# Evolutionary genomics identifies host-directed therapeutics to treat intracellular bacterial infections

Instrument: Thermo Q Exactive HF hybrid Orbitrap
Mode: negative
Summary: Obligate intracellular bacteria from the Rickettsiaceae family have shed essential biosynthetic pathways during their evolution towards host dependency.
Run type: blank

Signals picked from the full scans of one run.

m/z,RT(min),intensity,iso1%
634.506,9.21,8.2e4,-
662.538,9.22,9.4e4,-
426.982,9.23,8.6e4,-
299.259,9.23,7.8e4,-
528.451,9.23,1.1e5,-
298.247,9.23,9.3e4,-
930.466,9.24,1.5e5,-
595.542,9.24,1.0e5,-
441.323,9.24,1.0e5,-
623.574,9.24,9.6e4,-
335.296,9.24,8.9e4,-
778.596,9.24,1.9e5,-
516.406,9.24,1.1e5,-
797.596,9.24,1.0e5,-
383.175,9.24,9.3e4,-
672.416,9.24,8.7e4,-
933.727,9.24,8.3e4,-
754.551,9.24,7.4e4,-
295.264,9.24,7.0e4,-
307.078,9.24,6.8e4,-
763.578,9.25,1.3e5,-
420.323,9.25,1.1e5,-
517.300,9.25,8.9e4,-
872.375,9.25,8.6e4,-
332.270,9.25,8.3e4,-
759.618,9.25,8.3e4,-
331.000,9.26,9.3e4,-
801.696,9.26,8.4e4,-
377.287,9.26,8.4e4,-
777.594,9.27,3.0e5,-
753.549,9.27,1.6e5,-
390.295,9.27,9.7e4,-
463.309,9.27,9.4e4,-
301.217,9.27,7.3e4,-
284.990,9.27,7.2e4,-
285.271,9.27,6.9e4,-
717.571,9.27,8.2e4,-
434.338,9.28,1.3e5,-
482.333,9.28,1.0e5,-
689.537,9.28,8.4e4,-
558.329,9.29,1.1e5,-
658.368,9.29,8.5e4,-
313.164,9.29,8.0e4,-
327.180,9.29,7.4e4,-
691.551,9.29,8.3e4,-
779.595,9.29,7.9e4,-
877.664,9.29,6.9e4,-
666.540,9.30,8.6e4,-
706.556,9.30,7.3e4,-
848.631,9.33,8.4e4,-
509.521,9.33,7.9e4,-
473.242,9.35,6.7e4,-
867.463,9.35,1.0e5,-
807.471,9.35,9.2e4,-
589.518,9.35,7.1e4,-
467.305,9.36,7.2e4,-
704.557,9.37,8.0e4,-
868.466,9.38,6.8e4,-
301.794,9.38,2.4e5,-
801.605,9.40,1.3e5,-
223.028,9.40,7.5e4,-
913.469,9.40,9.0e4,58
666.541,9.40,9.3e4,-
794.410,9.40,7.5e4,-
599.522,9.43,8.9e4,-
638.509,9.43,7.4e4,-
811.717,9.45,7.3e4,-
915.692,9.46,8.5e4,-
301.790,9.46,1.4e5,-
295.264,9.46,7.1e4,-
893.683,9.46,6.7e4,-
741.674,9.46,1.2e5,-
764.581,9.47,7.9e4,-
634.506,9.48,9.0e4,-
877.556,9.49,7.3e4,67
831.566,9.49,1.1e5,-
848.631,9.49,8.7e4,-
393.374,9.49,7.1e4,-
785.700,9.50,1.8e5,-
801.808,9.50,7.8e4,-
230.049,9.50,7.1e4,-
404.310,9.50,6.9e4,-
874.615,9.50,9.6e4,-
440.310,9.51,8.0e4,-
832.568,9.51,7.7e4,-
782.726,9.51,8.6e4,-
786.704,9.51,7.9e4,-
475.175,9.51,7.8e4,-
498.308,9.51,7.6e4,-
972.646,9.54,6.7e4,-
867.463,9.54,1.3e5,-
706.570,9.56,7.2e4,-
301.794,9.62,1.4e5,-
971.644,9.62,1.2e5,-
891.519,9.62,2.0e5,45
457.988,9.62,6.7e4,-
441.322,9.63,9.1e4,-
825.620,9.63,8.5e4,-
663.521,9.64,7.6e4,-
920.605,9.64,1.1e5,-
310.283,9.65,7.4e4,-
831.566,9.67,7.8e4,-
517.300,9.68,7.8e4,-
919.603,9.69,1.2e5,-
945.652,9.69,7.1e4,-
630.369,9.69,7.0e4,-
691.551,9.70,7.7e4,-
301.795,9.72,1.2e5,-
313.165,9.72,7.4e4,-
407.284,9.73,7.3e4,-
782.571,9.75,8.5e4,-
421.299,9.75,9.7e4,-
755.690,9.75,9.1e4,-
938.705,9.76,7.5e4,-
347.151,9.76,7.0e4,-
972.646,9.76,6.9e4,-
916.694,9.76,6.8e4,-
1001.808,9.77,9.7e4,-
706.558,9.77,8.0e4,-
623.490,9.78,9.4e4,-
482.333,9.78,9.2e4,-
390.294,9.78,8.5e4,-
220.377,9.78,8.7e4,-
230.049,9.78,8.2e4,-
623.574,9.78,8.0e4,-
350.125,9.78,7.3e4,-
586.328,9.78,7.0e4,-
981.470,9.79,1.2e5,-
331.000,9.79,7.5e4,-
498.307,9.79,7.0e4,-
377.287,9.79,9.2e4,-
447.272,9.79,8.9e4,-
438.294,9.79,8.1e4,-
919.712,9.79,7.8e4,-
885.482,9.80,1.1e5,-
439.284,9.80,7.7e4,-
904.519,9.80,6.8e4,-
507.375,9.80,2.1e5,-
519.150,9.80,9.9e4,-
560.350,9.80,9.3e4,-
638.509,9.80,7.7e4,-
279.163,9.80,7.6e4,-
615.539,9.80,7.5e4,-
220.627,9.80,7.2e4,-
220.622,9.80,7.1e4,-
301.787,9.81,2.8e5,-
220.370,9.81,1.1e5,-
611.490,9.81,1.0e5,-
640.525,9.81,8.4e4,-
383.175,9.81,8.1e4,-
958.497,9.82,1.2e5,-
516.406,9.82,9.6e4,-
825.620,9.82,8.3e4,-
595.543,9.82,7.7e4,-
704.556,9.82,7.6e4,-
705.557,9.82,1.8e5,-
517.300,9.82,7.7e4,-
483.328,9.82,7.3e4,-
361.969,9.82,7.0e4,-
508.372,9.82,6.8e4,-
301.793,9.83,2.2e5,-
310.283,9.83,7.4e4,-
426.982,9.83,8.4e4,-
440.310,9.83,7.9e4,-
298.247,9.83,7.5e4,-
867.636,9.83,6.9e4,-
457.988,9.84,8.0e4,-
332.270,9.84,7.1e4,-
498.308,9.85,6.7e4,-
289.087,9.85,8.5e4,-
623.574,9.85,7.0e4,-
599.522,9.88,1.0e5,-
789.478,9.88,7.3e4,-
1004.782,9.89,7.4e4,-
798.595,9.89,6.8e4,-
507.373,9.90,1.7e5,29
991.643,9.90,7.0e4,-
443.338,9.91,7.8e4,-
473.242,9.91,7.1e4,-
377.287,9.91,6.7e4,-
654.580,9.91,7.0e4,-
691.550,9.92,8.8e4,-
285.271,9.92,6.8e4,-
664.553,9.93,7.6e4,-
968.671,9.94,7.4e4,74
848.631,9.94,9.3e4,-
393.374,9.95,8.5e4,-
770.710,9.95,6.8e4,-
844.654,9.96,1.3e5,-
972.646,9.96,7.9e4,-
366.994,9.96,7.8e4,-
520.409,9.97,6.7e4,-
769.706,9.98,1.3e5,-
335.296,9.98,7.9e4,-
957.739,9.98,7.2e4,73
795.596,9.98,1.9e5,-
759.618,9.98,1.4e5,-
874.615,9.98,1.3e5,-
782.571,9.98,8.2e4,-
328.168,9.98,6.7e4,-
825.620,9.99,9.9e4,-
421.299,9.99,9.8e4,-
843.652,9.99,1.9e5,-
920.605,10.01,1.2e5,58
824.618,10.01,2.2e5,-
821.643,10.01,1.8e5,-
810.757,10.02,8.4e4,-
813.732,10.02,1.3e5,-
971.645,10.02,1.0e5,-
845.654,10.02,7.2e4,-
873.611,10.03,1.6e5,-
510.350,10.03,1.0e5,-
398.291,10.03,9.1e4,-
879.607,10.03,7.3e4,-
895.494,10.04,7.0e4,-
441.253,10.04,7.0e4,-
806.628,10.04,1.4e5,-
634.506,10.04,1.1e5,-
370.244,10.04,8.0e4,-
279.163,10.04,8.0e4,-
760.620,10.05,8.4e4,-
805.625,10.06,2.1e5,-
467.305,10.08,7.2e4,-
919.603,10.08,1.5e5,-
301.796,10.08,8.9e4,-
361.970,10.08,8.6e4,-
289.087,10.09,6.8e4,-
868.639,10.11,7.4e4,-
225.186,10.11,6.7e4,-
797.596,10.12,1.1e5,54
919.552,10.12,7.4e4,-
691.551,10.13,8.1e4,-
796.599,10.15,1.1e5,-
747.431,10.17,9.1e4,-
897.658,10.17,8.8e4,-
706.569,10.17,7.3e4,-
332.270,10.17,6.8e4,-
789.478,10.18,7.1e4,-
301.796,10.18,1.4e5,-
393.374,10.18,7.0e4,-
528.451,10.20,8.1e4,-
615.540,10.21,6.9e4,-
801.605,10.23,7.6e4,-
634.506,10.23,9.4e4,-
638.509,10.23,6.7e4,-
919.712,10.24,1.0e5,-
368.362,10.26,8.5e4,-
353.216,10.26,7.6e4,-
930.547,10.28,1.8e5,-
393.374,10.28,8.8e4,-
678.541,10.28,7.9e4,-
461.159,10.28,7.1e4,-
498.308,10.28,7.0e4,-
348.966,10.28,7.0e4,-
884.489,10.29,1.6e5,-
493.359,10.29,1.0e5,-
706.558,10.29,9.1e4,-
310.283,10.29,7.7e4,-
890.523,10.29,7.4e4,-
369.301,10.29,7.3e4,-
667.552,10.29,1.2e5,-
931.549,10.29,1.2e5,-
935.731,10.29,6.9e4,-
301.793,10.30,3.1e5,-
907.539,10.30,2.5e5,46
507.375,10.30,1.7e5,-
704.556,10.30,8.2e4,-
623.574,10.30,7.7e4,-
889.520,10.31,1.5e5,-
408.191,10.31,7.3e4,-
402.294,10.32,8.6e4,-
351.252,10.32,8.3e4,-
705.557,10.32,1.6e5,-
623.490,10.32,9.6e4,-
301.788,10.33,1.4e5,-
968.670,10.33,8.2e4,-
528.451,10.33,8.1e4,-
279.164,10.33,7.4e4,-
627.521,10.33,7.0e4,-
972.645,10.34,7.6e4,-
796.599,10.35,8.1e4,-
831.658,10.36,7.4e4,-
473.242,10.36,7.0e4,-
708.528,10.38,1.1e5,-
705.565,10.39,1.3e5,-
388.279,10.39,7.7e4,-
797.595,10.39,6.8e4,-
498.308,10.40,7.1e4,-
517.300,10.42,8.0e4,-
705.557,10.43,1.5e5,-
361.126,10.43,7.0e4,-
308.268,10.43,8.3e4,-
391.259,10.43,7.0e4,-
977.764,10.44,7.7e4,-
797.737,10.45,8.2e4,-
528.451,10.45,6.8e4,-
412.123,10.46,7.2e4,-
920.605,10.46,8.5e4,-
1033.691,10.46,7.8e4,-
305.082,10.46,7.3e4,-
391.318,10.47,7.2e4,-
627.521,10.47,7.1e4,-
443.338,10.48,9.9e4,-
301.789,10.48,1.6e5,-
404.310,10.49,8.2e4,-
438.294,10.49,7.6e4,-
236.971,10.49,6.8e4,-
563.578,10.50,1.7e5,-
853.610,10.50,1.5e5,40
946.654,10.50,7.4e4,-
1004.782,10.51,8.6e4,-
627.552,10.51,1.1e5,-
564.581,10.51,8.7e4,-
408.191,10.51,6.9e4,-
508.373,10.52,7.2e4,-
295.264,10.52,7.0e4,-
221.004,10.52,7.0e4,-
463.309,10.53,6.9e4,-
662.538,10.54,8.9e4,-
673.420,10.54,8.6e4,-
301.794,10.54,1.5e5,-
868.638,10.54,8.6e4,-
583.353,10.56,9.3e4,-
630.369,10.56,7.6e4,-
310.283,10.57,8.0e4,-
1005.785,10.58,7.0e4,-
615.540,10.58,9.2e4,-
328.236,10.58,8.8e4,-
1076.823,10.59,8.4e4,-
510.350,10.59,7.6e4,-
852.607,10.60,2.1e5,-
368.361,10.60,6.7e4,-
682.571,10.61,1.1e5,-
284.991,10.62,8.9e4,-
498.308,10.63,8.7e4,-
937.704,10.64,2.2e5,-
382.131,10.64,7.4e4,-
915.692,10.65,1.5e5,61
957.739,10.65,8.3e4,-
854.610,10.65,7.7e4,-
1119.875,10.65,7.4e4,-
867.636,10.65,1.2e5,-
909.683,10.65,7.6e4,-
945.652,10.66,1.1e5,-
373.259,10.66,8.1e4,-
510.349,10.67,8.9e4,-
638.509,10.67,8.5e4,-
473.242,10.67,8.4e4,-
439.284,10.67,7.6e4,-
634.346,10.67,7.3e4,-
535.386,10.67,6.9e4,-
466.303,10.67,2.5e5,-
469.266,10.67,2.0e5,-
370.244,10.67,8.3e4,-
782.571,10.67,7.9e4,-
560.350,10.68,9.4e4,-
390.294,10.68,8.8e4,-
301.788,10.69,1.3e5,-
465.325,10.69,1.2e5,45
544.280,10.69,8.1e4,-
299.132,10.69,6.8e4,-
849.633,10.70,1.8e5,-
850.637,10.70,1.7e5,-
678.540,10.70,7.8e4,-
873.704,10.70,7.5e4,82
612.394,10.70,6.9e4,-
256.083,10.71,1.6e5,-
623.574,10.71,1.3e5,-
1116.896,10.71,1.0e5,-
772.378,10.71,7.5e4,-
847.672,10.71,6.7e4,-
586.327,10.71,1.1e5,-
353.216,10.71,9.3e4,-
700.415,10.71,6.8e4,-
507.375,10.72,2.9e5,28
893.683,10.72,2.2e5,-
831.658,10.72,1.6e5,64
879.667,10.72,1.3e5,-
676.393,10.72,1.1e5,-
475.407,10.72,1.2e5,-
835.618,10.72,1.1e5,-
806.627,10.72,1.0e5,-
325.016,10.72,1.0e5,-
851.638,10.72,9.9e4,-
621.474,10.72,8.7e4,-
398.291,10.72,8.4e4,-
302.088,10.72,8.2e4,-
614.393,10.72,7.2e4,-
305.239,10.72,6.9e4,-
378.154,10.73,2.9e5,-
919.712,10.73,2.2e5,75
350.125,10.73,1.2e5,-
581.527,10.73,1.1e5,-
416.022,10.73,9.2e4,-
460.330,10.73,8.7e4,-
517.300,10.73,8.2e4,-
443.338,10.73,7.7e4,-
284.991,10.73,7.1e4,-
595.543,10.74,1.2e5,-
289.087,10.74,1.1e5,-
